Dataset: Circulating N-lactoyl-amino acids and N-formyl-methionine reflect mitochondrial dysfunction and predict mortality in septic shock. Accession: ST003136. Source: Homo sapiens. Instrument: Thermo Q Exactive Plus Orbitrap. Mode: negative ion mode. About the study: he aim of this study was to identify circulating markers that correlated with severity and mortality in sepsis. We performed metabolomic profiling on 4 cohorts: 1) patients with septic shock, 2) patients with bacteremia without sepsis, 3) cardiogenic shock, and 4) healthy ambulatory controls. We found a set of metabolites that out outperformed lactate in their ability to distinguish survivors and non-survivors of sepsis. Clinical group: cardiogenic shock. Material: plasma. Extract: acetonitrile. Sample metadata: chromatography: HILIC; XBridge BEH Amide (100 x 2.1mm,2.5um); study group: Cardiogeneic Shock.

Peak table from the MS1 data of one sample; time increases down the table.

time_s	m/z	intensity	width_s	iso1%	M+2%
261	122.000	4.4e4	8	-	-
261	765.335	4.3e4	8	-	-
262	165.005	9.1e5	10	7	-
262	140.010	8.0e5	7	-	-
262	240.975	4.9e5	10	-	-
262	254.080	4.7e5	6	-	-
262	139.026	4.3e5	8	-	-
262	312.109	4.2e5	6	15	-
262	96.021	3.1e5	8	-	-
262	184.013	3.0e5	8	-	-
262	97.005	2.8e5	8	-	-
262	389.022	2.8e5	7	-	-
262	242.972	1.5e5	10	-	-
262	446.980	9.8e4	7	-	-
262	227.044	7.8e4	7	-	-
262	494.215	6.4e4	11	-	-
262	204.998	5.0e4	10	-	-
263	146.046	8.5e5	6	-	-
263	613.359	8.4e5	6	38	-
263	303.029	4.1e5	6	-	-
263	367.039	1.4e5	6	-	-
263	256.077	1.3e5	6	-	-
263	170.081	9.3e4	8	-	-
263	299.035	9.3e4	5	-	-
263	219.066	9.1e4	7	-	-
263	539.250	8.7e4	11	-	-
263	300.952	7.0e4	7	-	-
263	363.105	6.5e4	7	-	-
263	382.164	5.5e4	11	-	-
263	231.099	5.2e4	7	-	-
263	267.994	4.9e4	7	-	-
263	134.897	4.7e4	13	-	-
264	247.063	8.5e5	6	-	-
264	143.071	7.6e5	5	-	-
264	154.062	7.3e5	7	7	-
264	217.053	5.9e5	7	9	-
264	269.036	5.0e5	10	12	68
264	220.063	3.8e5	7	-	-
264	252.065	2.2e5	6	-	-
264	246.067	1.9e5	6	-	-
264	267.074	1.7e5	5	-	-
264	223.009	1.5e5	6	-	-
264	300.040	1.5e5	7	-	-
264	281.034	1.1e5	6	-	-
264	178.991	1.0e5	7	-	-
264	376.200	9.7e4	7	-	-
264	325.011	9.1e4	6	-	-
264	318.997	8.7e4	6	-	-
264	197.082	7.7e4	11	-	-
264	415.198	6.8e4	5	-	-
264	203.093	6.8e4	7	-	-
264	237.114	6.7e4	6	-	-
264	767.351	6.1e4	6	-	-
264	281.074	5.1e4	6	-	-
264	187.098	4.4e4	13	-	-
266	158.082	5.7e5	6	-	-
266	176.994	3.4e5	8	-	-
266	144.030	2.9e5	6	-	-
266	261.029	2.5e5	6	-	-
266	277.074	2.0e5	6	-	-
266	320.162	1.8e5	6	-	-
266	138.023	1.4e5	6	-	-
266	181.124	1.0e5	6	-	-
266	307.084	1.0e5	6	-	-
266	155.108	7.2e4	6	-	-
266	318.102	7.2e4	6	-	-
266	170.833	6.2e4	20	-	-
266	127.040	5.0e4	19	-	-
266	289.070	5.0e4	5	-	-
266	235.072	4.5e4	7	-	-
267	195.064	3.6e5	5	-	-
267	233.026	3.6e5	5	-	-
267	174.077	3.1e5	5	-	-
267	208.935	2.9e5	11	-	-
267	212.091	2.3e5	6	-	-
267	172.062	2.2e5	6	-	-
267	309.087	1.6e5	6	-	-
267	317.151	1.4e5	7	-	-
267	235.023	1.1e5	5	-	-
267	152.058	1.1e5	5	-	-
267	335.162	8.9e4	10	-	-
267	256.236	7.1e4	53	-	-
267	200.043	6.6e4	12	-	-
267	76.959	5.2e4	30	-	-
267	311.083	4.4e4	5	-	-
268	223.098	5.7e5	8	12	-
268	257.140	3.5e5	7	-	-
268	259.130	2.3e5	5	-	-
268	212.024	1.3e5	6	-	-
268	156.067	9.3e4	7	-	-
268	213.088	5.6e4	7	-	-
268	249.114	4.6e4	5	-	-
269	181.037	3.7e5	7	-	-
269	152.996	2.2e5	5	-	-
269	219.078	1.8e5	10	-	-
269	341.027	1.7e5	5	-	-
269	146.082	1.6e5	6	-	-
269	336.061	1.4e5	7	-	-
269	300.084	1.1e5	7	-	-
269	301.057	1.0e5	6	-	-
269	251.093	5.0e4	5	-	-
269	335.650	4.9e4	5	-	-
270	309.100	4.3e5	7	10	-
270	218.020	4.0e5	6	-	-
270	116.973	3.2e5	18	-	-
270	381.152	3.2e5	6	17	-
270	220.017	1.4e5	5	-	-
270	308.104	1.2e5	7	-	-
270	118.970	1.1e5	18	-	-
270	242.065	8.8e4	5	-	-
270	194.067	8.4e4	6	-	-
270	129.092	8.1e4	77	-	-
270	245.039	7.7e4	6	-	-
270	182.044	6.7e4	5	-	-
270	259.987	6.7e4	6	-	-
270	275.979	6.5e4	5	-	-
270	260.078	5.5e4	8	-	-
270	302.054	4.7e4	11	-	-
270	304.044	4.3e4	7	-	-
272	311.116	6.3e5	5	-	-
272	282.006	6.2e5	8	10	-
272	201.027	5.8e5	5	-	-
272	158.021	4.2e5	5	-	-
272	233.057	4.1e5	7	-	-
272	211.083	3.5e5	7	-	-
272	293.105	3.3e5	5	-	-
272	115.015	3.0e5	5	-	-
272	215.129	3.0e5	7	10	-
272	196.038	2.6e5	5	-	-
272	249.079	2.5e5	6	-	-
272	102.056	2.1e5	6	-	-
272	252.089	1.7e5	6	-	-
272	137.036	1.6e5	7	-	-
272	525.059	1.5e5	8	-	-
272	310.120	1.5e5	5	-	-
272	201.054	1.3e5	6	-	-
272	157.037	1.1e5	11	-	-
272	339.964	1.1e5	8	-	-
272	255.035	1.1e5	6	-	-
272	165.077	9.9e4	7	-	-
272	220.083	9.5e4	11	-	-
272	476.193	9.2e4	5	-	-
272	250.987	8.4e4	7	-	-
272	262.019	7.8e4	8	-	-
272	259.155	7.6e4	6	-	-
272	243.099	7.2e4	7	-	-
272	257.115	7.1e4	7	-	-
272	248.083	6.8e4	6	-	-
272	100.077	6.8e4	5	-	-
272	380.137	5.6e4	5	-	-
272	185.023	5.3e4	16	-	-
272	527.056	5.2e4	6	-	-
272	379.997	5.1e4	8	-	-
272	100.946	4.8e4	21	-	-
272	191.093	4.5e4	10	-	-
273	130.051	6.6e5	6	-	-
273	283.078	3.4e5	10	-	-
273	173.994	1.6e5	5	-	-
273	138.017	1.1e5	6	-	-
273	199.059	1.1e5	14	-	-
273	215.002	1.0e5	7	-	-
273	300.112	8.7e4	5	-	-
273	211.098	8.7e4	10	-	-
273	176.057	8.5e4	6	-	-
273	126.056	7.0e4	8	-	-
273	198.039	6.0e4	5	-	-
273	185.013	5.3e4	7	-	-
273	219.046	4.9e4	5	-	-
274	215.104	8.0e5	11	9	-
274	77.021	6.9e5	6	-	-
274	278.093	4.9e5	6	-	-
274	239.093	4.6e5	5	-	-
274	142.051	2.8e5	8	-	-
274	150.040	2.6e5	8	-	-
274	304.085	1.4e5	5	-	-
274	217.048	1.2e5	6	-	-
274	120.997	1.2e5	7	-	-
274	206.002	1.1e5	6	-	-
274	230.047	9.3e4	7	-	-
274	188.036	7.3e4	8	-	-
274	250.075	7.2e4	22	-	-
274	297.979	7.1e4	7	-	-
274	173.026	6.8e4	6	-	-
274	285.062	6.6e4	8	-	-
274	383.168	6.4e4	4	-	-
274	198.976	4.4e4	16	-	-
275	247.063	8.3e5	5	9	-
275	222.098	5.0e5	7	-	-
275	203.037	4.9e5	5	-	-
275	102.020	4.4e5	8	-	-
275	82.030	3.7e5	10	-	-
275	311.062	3.0e5	8	12	-
275	88.004	2.9e5	6	-	-
275	367.136	2.4e5	5	-	-
275	365.120	2.3e5	6	16	-
275	285.094	2.1e5	5	-	-
275	246.067	1.9e5	5	-	-
275	119.031	1.8e5	6	-	-
275	201.989	1.8e5	5	-	-
275	340.125	1.8e5	8	-	-
275	205.049	1.2e5	5	-	-
275	223.009	1.2e5	5	-	-
275	194.046	1.2e5	12	-	-
275	202.041	1.2e5	5	-	-
275	281.034	1.1e5	5	-	-
275	229.008	1.0e5	5	-	-
275	201.038	9.8e4	7	-	-
275	350.126	9.7e4	6	-	-
275	310.065	8.2e4	6	-	-
275	237.077	7.7e4	10	-	-
275	261.060	6.6e4	5	-	-
275	363.123	5.5e4	5	-	-
275	296.099	5.5e4	6	-	-
275	203.986	5.2e4	5	-	-
275	119.044	4.6e4	23	-	-
276	374.113	1.6e5	6	-	-
276	342.141	1.6e5	5	-	-
276	208.966	1.5e5	6	-	-
276	259.013	1.3e5	6	-	-
276	279.035	1.3e5	6	-	-
276	302.661	1.2e5	7	40	-
276	118.991	1.2e5	8	-	-
276	223.020	9.4e4	19	-	-
276	235.985	7.4e4	5	-	-
276	161.082	7.3e4	8	-	-
276	370.136	6.9e4	12	-	-
276	293.032	5.5e4	5	-	-
276	148.002	4.5e4	6	-	-
276	210.963	4.3e4	7	-	-
278	307.084	3.6e5	10	11	-
278	147.066	3.2e5	6	-	-
278	171.041	2.9e5	6	-	-
278	372.097	1.8e5	7	-	-
278	179.108	1.4e5	7	-	-
278	100.041	1.2e5	13	-	-
278	211.002	9.5e4	6	-	-
278	378.116	4.8e4	10	-	-
279	113.036	8.7e5	7	-	-
279	132.997	3.4e5	8	-	-
279	113.061	2.9e5	8	-	-
279	331.071	2.5e5	7	-	-
279	328.107	2.4e5	5	15	-
279	326.125	2.1e5	8	15	-
279	181.010	1.6e5	17	-	-
279	324.094	1.5e5	8	-	-
279	299.099	1.4e5	6	-	-
279	339.110	1.1e5	13	-	-
279	306.088	1.1e5	10	-	-
279	74.962	9.6e4	22	-	-
279	100.986	9.6e4	10	-	-
279	332.145	9.3e4	8	-	-
279	369.134	8.4e4	7	-	-
279	246.981	6.8e4	13	-	-
279	483.151	6.0e4	10	-	-
279	152.007	5.1e4	8	-	-
280	176.093	8.4e5	7	8	-
280	202.109	8.3e5	6	9	-
280	99.007	3.4e5	19	-	-
280	197.082	1.7e5	7	-	-
280	198.114	1.6e5	6	-	-
280	94.981	1.2e5	51	-	-
280	283.030	1.1e5	15	-	-
280	210.077	9.7e4	6	-	-
280	173.082	7.6e4	18	-	-
280	152.049	7.6e4	5	-	-
280	229.049	4.9e4	6	-	-
280	543.281	4.7e4	6	-	-
281	103.004	4.9e5	23	-	-
281	339.056	3.9e5	15	11	-
281	335.079	9.1e4	7	-	-
281	765.336	5.6e4	6	-	-
281	225.088	4.8e4	8	-	-
282	204.014	4.9e5	8	-	-
282	223.061	1.1e5	6	-	-
282	266.014	1.1e5	9	-	-
282	286.017	9.6e4	6	-	-
282	209.057	7.5e4	6	-	-
282	346.038	5.5e4	9	-	-
282	175.061	4.6e4	21	-	-
282	361.081	4.2e4	6	-	-
284	490.208	4.3e5	7	34	-
284	226.058	3.2e5	8	-	-
284	336.658	1.6e5	8	30	-
284	283.079	1.6e5	7	-	-
284	245.140	1.4e5	6	-	-
284	504.132	1.1e5	5	-	-
284	469.056	9.1e4	8	-	-
284	330.040	8.2e4	6	-	-
285	311.666	5.5e5	6	35	-
285	201.113	5.4e5	6	12	-
285	142.087	3.6e5	7	-	-
285	284.579	2.4e5	7	31	-
285	624.339	1.3e5	6	45	-
285	607.314	1.2e5	8	53	-
285	189.077	7.1e4	6	-	-
285	327.070	5.2e4	7	-	-
286	592.075	9.1e5	8	15	-
286	468.171	6.9e5	7	16	-
286	365.071	6.7e5	7	11	-
286	222.135	5.6e5	8	11	-
286	673.192	2.4e5	7	-	-
286	322.066	2.4e5	7	-	-
286	403.027	2.2e5	8	-	-
286	214.102	2.1e5	6	-	-
286	570.165	1.6e5	7	-	-
286	403.122	1.5e5	6	-	-
286	305.039	1.5e5	7	-	-
286	267.010	1.1e5	11	-	-
286	363.007	5.9e4	5	-	-
286	409.035	5.6e4	8	-	-
286	272.063	5.0e4	14	-	-
286	287.150	4.8e4	8	-	-
286	813.069	4.3e4	5	-	-
287	385.088	3.8e5	7	12	-
287	262.070	3.5e5	8	14	-
287	112.015	3.1e5	11	-	-
287	111.031	3.0e5	11	-	-
287	122.000	2.8e5	9	-	-
287	397.116	2.2e5	9	12	-
287	797.096	1.4e5	6	32	-
287	608.048	1.4e5	7	-	-
287	163.040	1.3e5	7	-	-
287	338.060	1.1e5	13	-	-
287	332.080	8.8e4	14	-	-
287	590.109	7.9e4	6	-	-
287	396.120	7.1e4	15	-	-
287	181.064	6.9e4	6	-	-
287	281.957	6.5e4	9	-	-
287	107.051	6.1e4	6	-	-
287	93.035	6.1e4	8	-	-
287	208.062	5.4e4	6	-	-
287	105.038	4.8e4	11	-	-
287	127.051	4.7e4	20	-	-
287	122.033	4.7e4	47	-	-
287	141.092	4.5e4	46	-	-
287	123.902	4.2e4	38	-	-
288	217.083	4.6e5	7	-	-
288	360.130	2.9e5	6	-	-
288	264.035	2.6e5	14	-	-
288	166.003	1.6e5	9	-	-
288	140.023	1.6e5	11	-	-
288	541.265	1.3e5	8	-	-
288	238.025	1.2e5	8	-	-
288	324.073	9.2e4	9	34	-
288	165.000	8.3e4	7	-	-
288	410.148	8.3e4	7	-	-
288	164.998	7.7e4	8	-	-
288	165.013	7.4e4	8	-	-
288	198.992	7.1e4	12	-	-
288	202.049	5.9e4	7	-	-
288	119.050	5.5e4	6	-	-
288	280.084	5.3e4	9	-	-
289	239.991	6.5e5	13	-	-
289	531.109	5.7e5	6	21	-
289	165.023	3.2e5	8	-	-
289	236.060	2.9e5	6	-	-
289	181.950	2.9e5	12	-	-
289	445.012	2.2e5	11	-	-
289	736.131	2.1e5	5	-	-
289	241.988	1.9e5	13	-	-
289	159.066	1.3e5	8	-	-
289	122.025	1.1e5	32	-	-
289	320.162	9.8e4	8	-	-
289	244.094	9.1e4	6	-	-
289	145.014	7.8e4	14	-	-
289	447.009	7.7e4	9	-	-
289	181.000	6.3e4	15	-	-
289	404.991	5.8e4	7	-	-
289	343.995	4.3e4	13	-	-
289	230.013	4.2e4	5	-	-
291	509.127	3.1e5	6	20	-
291	514.137	2.3e5	6	-	-
291	145.062	2.0e5	8	-	-
291	191.020	1.7e5	14	-	-
291	377.137	1.6e5	7	-	-
291	194.906	1.1e5	13	-	-
291	278.982	1.0e5	9	-	-
291	152.996	1.0e5	7	-	-
291	200.969	9.0e4	7	-	-
291	384.047	9.0e4	6	-	-
291	136.040	6.6e4	50	-	-
291	182.007	6.5e4	5	-	-
291	513.141	6.3e4	6	-	-
291	88.988	5.1e4	12	-	-
291	112.937	4.7e4	7	-	-
292	204.088	4.1e5	7	-	-
292	339.092	2.4e5	9	-	-
292	215.104	1.9e5	7	-	-
292	150.056	1.8e5	7	-	-
292	348.070	1.7e5	6	-	-
292	365.089	1.6e5	9	-	-
292	534.050	1.6e5	6	-	-
292	188.093	1.5e5	7	-	-
292	296.135	1.2e5	6	-	-
292	483.148	1.1e5	5	-	-
292	362.065	9.5e4	5	-	-
292	80.965	7.7e4	6	-	-
292	389.084	7.1e4	5	-	-
292	136.007	6.5e4	11	-	-
292	154.948	6.2e4	7	-	-
